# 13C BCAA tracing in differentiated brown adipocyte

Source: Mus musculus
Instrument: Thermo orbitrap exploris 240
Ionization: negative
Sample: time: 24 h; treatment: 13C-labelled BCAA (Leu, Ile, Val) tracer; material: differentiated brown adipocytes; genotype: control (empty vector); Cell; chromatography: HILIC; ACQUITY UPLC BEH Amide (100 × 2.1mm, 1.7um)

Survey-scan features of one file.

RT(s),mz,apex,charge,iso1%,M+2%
420,338.099,9.5e4,-,-,-
420,400.099,8.2e4,-,-,-
420,420.102,8.0e4,-,-,-
421,193.035,1.1e6,1,7,-
421,172.958,6.8e5,-,-,-
421,336.051,1.1e5,-,-,-
421,232.979,9.0e4,-,-,-
422,146.966,7.1e5,-,-,-
422,194.906,4.3e5,-,-,-
422,235.954,2.6e5,-,-,-
422,278.001,1.5e5,-,-,-
423,112.986,6.8e5,-,-,-
423,150.040,3.2e5,-,-,-
423,506.136,2.4e5,-,-,-
423,135.981,1.6e5,-,-,-
423,169.012,1.3e5,-,-,-
423,503.162,8.8e4,-,-,-
424,318.077,1.2e6,-,-,-
424,340.058,5.0e5,-,-,-
424,246.981,3.2e5,-,-,-
424,251.015,3.1e5,-,-,-
424,200.033,3.1e5,-,-,-
424,263.013,2.5e5,-,-,-
424,443.141,2.4e5,-,-,-
424,173.093,2.4e5,-,-,-
424,174.088,2.3e5,-,-,-
424,85.029,2.0e5,-,-,-
424,282.034,1.8e5,-,-,-
424,103.040,1.8e5,-,-,-
424,387.026,1.6e5,-,-,-
424,365.032,1.3e5,-,-,-
424,260.980,8.9e4,-,-,-
424,217.984,7.9e4,-,-,-
424,349.075,7.8e4,-,-,-
425,366.109,1.1e6,1,21,42
425,298.115,1.0e6,1,11,-
425,284.099,8.9e5,-,-,-
425,278.026,8.1e5,-,-,-
425,182.022,7.4e5,-,-,-
425,223.020,7.4e5,-,-,-
425,217.003,7.3e5,-,-,-
425,283.030,6.9e5,-,-,-
425,256.044,6.7e5,-,-,-
425,104.035,5.2e5,-,-,-
425,118.051,5.0e5,-,-,-
425,261.059,4.4e5,-,-,-
425,325.125,4.2e5,-,-,-
425,305.023,3.1e5,-,-,-
425,365.089,2.4e5,-,-,-
425,343.062,2.4e5,-,-,-
425,158.009,2.2e5,-,-,-
425,299.006,2.2e5,-,-,-
425,334.126,2.1e5,-,-,-
425,321.081,2.1e5,-,-,-
425,131.046,1.9e5,-,-,-
425,328.985,1.8e5,-,-,-
425,345.015,1.8e5,-,-,-
425,99.009,1.7e5,-,-,-
425,311.110,1.5e5,-,-,-
425,463.093,1.5e5,-,-,-
425,184.029,1.2e5,-,-,-
425,125.024,1.2e5,-,-,-
425,164.039,1.1e5,-,-,-
425,428.111,1.0e5,-,-,-
425,203.023,8.0e4,-,-,-
425,337.054,7.8e4,-,-,-
425,227.005,7.7e4,-,-,-
425,129.056,7.7e4,-,-,-
425,442.032,7.6e4,-,-,-
425,261.055,7.6e4,-,-,-
426,222.062,1.1e6,-,-,-
426,155.002,9.6e5,-,-,-
426,87.009,7.8e5,-,-,-
426,114.020,5.1e5,1,13,-
426,130.051,4.3e5,-,-,-
426,156.991,3.8e5,-,-,-
426,116.929,3.7e5,-,-,-
426,203.074,3.0e5,-,-,-
426,177.040,2.9e5,-,-,-
426,159.030,2.9e5,-,-,-
426,269.088,2.5e5,-,-,-
426,156.030,2.2e5,-,-,-
426,203.087,2.2e5,-,-,-
426,178.054,2.1e5,-,-,-
426,175.038,2.0e5,-,-,-
426,136.108,1.7e5,-,-,-
426,324.094,1.5e5,-,-,-
426,344.101,1.3e5,-,-,-
426,163.025,1.2e5,-,-,-
426,175.025,1.2e5,-,-,-
426,201.071,1.1e5,-,-,-
426,165.040,1.1e5,-,-,-
426,113.024,1.1e5,-,-,-
426,166.984,1.1e5,-,-,-
426,324.051,1.0e5,-,-,-
426,305.959,9.2e4,-,-,-
426,146.065,8.2e4,-,-,-
426,258.982,7.8e4,-,-,-
426,78.959,7.7e4,-,-,-
427,296.052,1.2e6,-,-,-
